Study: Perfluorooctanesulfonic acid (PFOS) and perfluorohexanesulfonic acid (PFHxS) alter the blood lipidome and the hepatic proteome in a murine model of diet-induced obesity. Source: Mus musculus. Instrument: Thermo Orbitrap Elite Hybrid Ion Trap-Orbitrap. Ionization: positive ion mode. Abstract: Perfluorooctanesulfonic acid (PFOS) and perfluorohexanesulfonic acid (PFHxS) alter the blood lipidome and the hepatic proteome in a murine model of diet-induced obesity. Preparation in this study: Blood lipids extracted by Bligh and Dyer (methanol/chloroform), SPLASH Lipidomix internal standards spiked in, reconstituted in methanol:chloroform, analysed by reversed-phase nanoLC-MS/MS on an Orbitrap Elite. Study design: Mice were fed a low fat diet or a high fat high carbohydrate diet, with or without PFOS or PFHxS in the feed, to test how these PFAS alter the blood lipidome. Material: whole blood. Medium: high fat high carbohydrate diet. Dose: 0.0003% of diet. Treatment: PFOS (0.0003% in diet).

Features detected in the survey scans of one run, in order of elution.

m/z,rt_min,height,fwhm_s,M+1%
1059.714,10.50,7.7e2,60,-
567.892,10.50,7.7e2,112,-
718.813,10.50,6.7e2,9,-
870.903,10.50,6.3e2,15,-
820.751,10.52,7.4e2,115,-
1005.776,10.54,9.8e2,79,-
762.819,10.54,8.3e2,164,-
854.788,10.54,8.2e2,20,-
1030.760,10.54,6.6e2,30,-
1162.730,10.57,8.1e2,22,-
916.804,10.57,6.8e2,14,-
512.874,10.59,8.4e2,88,-
506.800,10.62,6.4e2,53,-
614.179,10.64,6.4e2,74,-
1370.704,10.66,6.7e2,9,-
977.752,10.66,6.1e2,7,-
760.822,10.69,2.3e3,231,-
1192.750,10.69,6.2e2,20,-
844.794,10.69,6.0e2,17,-
1110.711,10.71,1.3e3,147,-
1246.687,10.71,8.1e2,156,-
838.761,10.74,1.3e3,144,-
482.855,10.74,6.5e2,48,-
754.784,10.74,6.3e2,7,-
1217.733,10.74,6.2e2,8,-
358.070,10.76,7.6e2,21,-
841.780,10.76,7.3e2,60,-
618.809,10.76,6.5e2,84,-
516.895,10.76,6.2e2,44,-
430.888,10.79,7.4e3,29,-
434.882,10.82,2.4e3,29,-
538.858,10.82,6.7e2,56,-
990.763,10.82,6.1e2,14,-
923.739,10.85,1.0e3,218,-
672.885,10.85,7.2e2,47,-
561.875,10.87,6.9e2,41,-
708.740,10.95,6.3e2,28,-
735.773,11.02,6.1e2,17,-
540.160,11.09,8.4e2,32,-
562.926,11.09,7.0e2,10,-
508.083,11.09,6.2e2,37,-
522.853,11.11,7.4e2,43,-
372.319,11.13,8.0e2,51,-
389.112,11.16,9.1e2,157,-
1132.756,11.23,6.2e2,33,-
458.877,11.28,6.7e2,16,-
788.785,11.30,8.6e2,19,-
916.804,11.30,6.7e2,13,-
797.798,11.30,6.0e2,33,-
432.885,11.37,7.1e3,7,-
428.891,11.37,4.2e3,7,-
452.870,11.37,3.9e3,6,-
434.882,11.37,3.4e3,7,-
454.867,11.37,2.6e3,9,-
450.873,11.37,1.6e3,7,-
456.864,11.37,1.1e3,10,-
757.863,11.40,6.7e2,28,-
419.031,11.47,7.0e2,13,-
469.081,11.52,6.1e2,33,-
803.815,11.60,7.2e2,44,-
617.137,11.60,6.7e2,14,-
374.102,11.73,9.5e2,80,-
803.911,11.73,6.7e2,38,-
818.804,11.78,7.2e2,25,-
469.329,11.78,6.4e2,20,-
1461.700,11.78,6.1e2,76,-
893.837,11.80,6.4e2,20,-
737.847,11.82,6.4e2,65,-
1111.791,11.82,6.2e2,26,-
922.821,11.82,6.0e2,21,-
712.821,11.88,6.6e2,26,-
652.810,11.93,7.3e2,49,-
884.919,11.93,6.6e2,15,-
1132.756,11.98,6.3e2,26,-
1056.774,12.00,8.4e2,66,-
797.798,12.00,6.1e2,19,-
372.319,12.03,8.3e2,13,-
450.873,12.03,7.8e2,43,-
624.236,12.03,7.0e2,44,-
401.984,12.03,6.2e2,30,-
782.828,12.05,1.2e3,24,-
476.198,12.05,7.8e2,26,-
626.844,12.05,6.3e2,58,-
820.751,12.05,6.0e2,28,-
420.319,12.08,6.1e2,19,-
452.870,12.10,1.6e3,25,-
687.201,12.10,7.0e2,20,-
562.926,12.13,7.6e2,48,-
1054.778,12.13,7.3e2,41,-
1087.753,12.13,6.9e2,19,-
808.860,12.13,6.2e2,14,-
523.114,12.15,6.5e2,9,-
450.114,12.17,7.1e2,9,-
653.143,12.22,7.5e2,52,-
758.811,12.22,7.3e2,13,-
1161.708,12.22,6.7e2,23,-
1110.710,12.27,9.5e2,9,-
1168.746,12.27,6.4e2,31,-
367.836,12.27,6.3e2,12,-
358.071,12.29,9.3e2,49,-
1280.744,12.29,7.8e2,73,-
431.892,12.29,7.4e2,36,-
524.133,12.29,6.7e2,10,-
655.122,12.29,6.5e2,77,-
833.922,12.34,8.3e2,51,-
871.748,12.34,6.3e2,18,-
392.288,12.37,1.3e3,18,-
869.801,12.37,1.1e3,164,-
1111.791,12.37,6.0e2,29,-
743.194,12.39,7.8e2,35,-
924.760,12.42,6.8e2,47,-
906.798,12.49,6.6e2,32,-
894.786,12.49,6.2e2,58,-
567.892,12.54,6.9e2,112,-
848.891,12.54,6.1e2,24,-
1105.775,12.56,6.1e2,19,-
770.823,12.56,6.1e2,80,-
718.813,12.59,6.1e2,15,-
818.804,12.64,7.0e2,41,-
884.918,12.74,6.3e2,60,-
1246.686,12.76,6.8e2,51,-
697.947,12.76,6.4e2,76,-
981.774,12.78,1.2e3,12,-
918.802,12.81,7.9e2,114,-
431.892,12.86,7.2e2,54,-
522.853,12.88,7.0e2,62,-
508.083,12.93,6.5e2,19,-
759.222,13.00,6.4e2,77,-
854.908,13.02,8.0e2,64,-
848.795,13.05,6.6e2,23,-
1111.791,13.05,6.3e2,25,-
797.894,13.05,6.0e2,29,-
561.875,13.07,7.4e2,19,-
431.917,13.07,6.5e2,52,-
385.154,13.07,6.5e2,32,-
433.047,13.07,6.2e2,7,-
826.804,13.10,7.4e2,22,-
624.236,13.10,6.6e2,36,-
848.891,13.10,6.1e2,42,-
924.760,13.12,7.8e2,23,-
614.179,13.15,7.0e2,26,-
450.113,13.15,7.0e2,19,-
617.137,13.15,6.4e2,58,-
939.887,13.17,6.0e2,22,-
816.215,13.27,6.8e2,52,-
522.113,13.32,9.5e2,54,-
374.102,13.32,8.4e2,23,-
758.811,13.34,7.3e2,21,-
576.942,13.37,7.4e2,41,-
718.933,13.37,6.5e2,25,-
392.288,13.44,1.2e3,20,-
712.917,13.44,8.5e2,31,-
428.891,13.46,3.2e3,26,-
452.871,13.46,2.2e3,9,-
454.867,13.46,1.8e3,9,-
803.911,13.46,8.7e2,45,-
456.864,13.46,7.3e2,17,-
492.052,13.49,7.1e2,107,-
521.118,13.51,8.3e2,99,-
1030.759,13.51,8.0e2,14,-
395.062,13.54,7.6e2,35,-
597.132,13.54,6.1e2,16,-
1461.700,13.56,6.9e2,62,-
833.825,13.58,8.8e2,85,-
818.804,13.68,6.6e2,50,-
469.329,13.68,6.5e2,55,-
705.913,13.68,6.3e2,49,-
705.804,13.68,6.2e2,42,-
442.301,13.68,6.1e2,29,-
969.800,13.70,7.7e2,108,-
657.822,13.70,7.1e2,10,-
844.795,13.70,6.4e2,10,-
655.122,13.70,6.1e2,25,-
708.819,13.70,6.0e2,36,-
808.860,13.73,6.5e2,19,-
1274.727,13.75,9.5e2,58,-
687.201,13.80,7.8e2,26,-
358.070,13.80,7.1e2,9,-
454.867,13.82,1.7e3,17,-
1376.721,13.82,8.4e2,96,-
433.889,13.82,7.1e2,9,-
456.864,13.87,7.5e2,12,-
466.140,13.87,6.1e2,121,-
413.057,13.90,6.6e2,25,-
362.860,13.90,6.3e2,35,-
794.802,13.92,1.0e3,213,-
782.828,13.94,6.8e2,32,-
1060.794,13.97,6.4e2,52,-
923.739,14.04,6.4e2,41,-
433.089,14.09,8.2e2,25,-
358.071,14.09,6.8e2,39,-
582.959,14.09,6.6e2,13,-
826.804,14.09,6.1e2,54,-
356.073,14.12,4.2e3,13,-
544.118,14.12,7.0e2,31,-
924.819,14.14,8.0e2,77,-
448.099,14.14,6.7e2,58,-
450.114,14.19,8.0e2,80,-
358.049,14.22,7.6e2,26,-
1117.749,14.24,8.0e2,83,-
